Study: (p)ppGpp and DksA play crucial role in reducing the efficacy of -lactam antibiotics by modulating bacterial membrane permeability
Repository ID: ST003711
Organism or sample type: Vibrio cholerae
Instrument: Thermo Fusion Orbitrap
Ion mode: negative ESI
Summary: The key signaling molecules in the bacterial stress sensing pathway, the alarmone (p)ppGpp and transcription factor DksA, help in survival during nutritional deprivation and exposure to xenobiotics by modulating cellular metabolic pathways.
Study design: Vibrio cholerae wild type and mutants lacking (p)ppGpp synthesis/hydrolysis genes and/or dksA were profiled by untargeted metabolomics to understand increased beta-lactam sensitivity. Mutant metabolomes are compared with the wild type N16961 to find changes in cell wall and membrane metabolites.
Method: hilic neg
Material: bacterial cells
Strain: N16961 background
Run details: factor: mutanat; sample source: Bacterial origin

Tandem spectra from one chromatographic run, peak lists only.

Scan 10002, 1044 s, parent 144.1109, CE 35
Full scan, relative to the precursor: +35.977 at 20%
Dominant: 59.0134; 61.9879; 66.9142; 70.0569; 75.0940

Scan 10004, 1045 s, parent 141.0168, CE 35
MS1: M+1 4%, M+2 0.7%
Dominant: 59.0135

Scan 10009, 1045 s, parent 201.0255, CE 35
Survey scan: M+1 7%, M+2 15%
Dominant: 59.0135
Intermediate: 50.5213; 51.8529; 55.7194; 58.2344; 60.8079; 61.8353; 69.7456; 153.1945

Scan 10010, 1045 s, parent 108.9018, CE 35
Dominant: 60.7857; 60.7997; 73.9505; 74.3603; 76.0999; 94.6395

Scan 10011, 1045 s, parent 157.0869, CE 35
Dominant: 59.0135

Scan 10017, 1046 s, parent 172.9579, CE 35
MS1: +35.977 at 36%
Dominant: 54.8669; 57.2201; 69.7623; 76.6734; 77.7269; 92.8292; 124.8870; 132.6217; 154.9468

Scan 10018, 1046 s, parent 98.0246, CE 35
Dominant: 92.2180; 98.0242

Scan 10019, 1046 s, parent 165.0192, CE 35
Dominant: 128.1672; 128.9189; 134.0619; 149.9787; 150.0159

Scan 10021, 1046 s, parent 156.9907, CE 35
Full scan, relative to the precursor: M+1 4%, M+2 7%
Dominant: 59.0135

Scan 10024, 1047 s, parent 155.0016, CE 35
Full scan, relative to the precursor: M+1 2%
Dominant: 59.0135

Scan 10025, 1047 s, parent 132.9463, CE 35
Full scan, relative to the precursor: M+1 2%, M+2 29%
Dominant: 59.0135
Intermediate: 50.4924; 51.3555; 55.5403; 76.5260; 83.0040; 84.7750; 98.2507

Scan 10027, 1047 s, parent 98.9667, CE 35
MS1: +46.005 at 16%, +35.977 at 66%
Dominant: 54.6348; 60.9926; 67.3338; 72.2032

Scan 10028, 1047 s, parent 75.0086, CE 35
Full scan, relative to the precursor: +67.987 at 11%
Dominant: 75.0084

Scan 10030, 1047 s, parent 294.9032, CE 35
Dominant: 59.0135
Intermediate: 156.0446; 162.1265; 200.9281; 248.9959

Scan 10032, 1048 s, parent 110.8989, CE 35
Dominant: 63.5379; 63.8668; 71.7372; 88.5207; 98.5974; 99.4967; 106.2469; 107.7441

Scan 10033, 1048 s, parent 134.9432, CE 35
Dominant: 57.9941; 59.0134

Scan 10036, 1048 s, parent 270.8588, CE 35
Dominant: 59.0135; 77.8792; 88.8921; 95.0059; 150.0110; 222.1122

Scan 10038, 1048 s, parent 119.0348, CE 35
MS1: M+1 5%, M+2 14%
Dominant: 59.0135

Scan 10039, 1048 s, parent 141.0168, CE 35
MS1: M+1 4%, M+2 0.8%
Dominant: 59.0135

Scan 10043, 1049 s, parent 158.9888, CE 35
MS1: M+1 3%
Dominant: 59.0135

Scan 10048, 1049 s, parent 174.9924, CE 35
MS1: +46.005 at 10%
Dominant: 59.0135
Intermediate: 68.9148; 78.0936; 136.0168

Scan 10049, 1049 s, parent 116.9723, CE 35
Dominant: 55.0361; 59.0134; 73.0291; 99.8880; 99.9253; 104.9240

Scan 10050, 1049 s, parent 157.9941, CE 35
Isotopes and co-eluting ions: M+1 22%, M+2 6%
Dominant: 59.0135; 60.0168

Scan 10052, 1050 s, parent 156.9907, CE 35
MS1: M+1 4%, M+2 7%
Dominant: 59.0135

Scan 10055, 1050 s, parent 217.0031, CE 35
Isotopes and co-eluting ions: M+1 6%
Dominant: 59.0135
Intermediate: 174.9918; 217.0025
Minor: 72.0697; 190.1187

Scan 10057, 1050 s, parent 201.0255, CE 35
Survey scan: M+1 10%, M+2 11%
Dominant: 59.0135
Intermediate: 82.9142; 84.9128; 116.9992

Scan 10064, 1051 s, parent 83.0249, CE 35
Dominant: 77.5118; 83.0248

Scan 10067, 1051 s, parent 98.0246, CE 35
Dominant: 50.4380; 52.7650; 57.9736; 63.6255; 68.6187; 68.6492; 76.1963

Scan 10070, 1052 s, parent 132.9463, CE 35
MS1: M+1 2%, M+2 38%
Dominant: 59.0135
Intermediate: 54.3860; 57.7163; 69.1359; 89.3227; 97.0347; 100.1714; 108.8963

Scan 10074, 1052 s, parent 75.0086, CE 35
Dominant: 62.0613; 65.5339; 75.0083
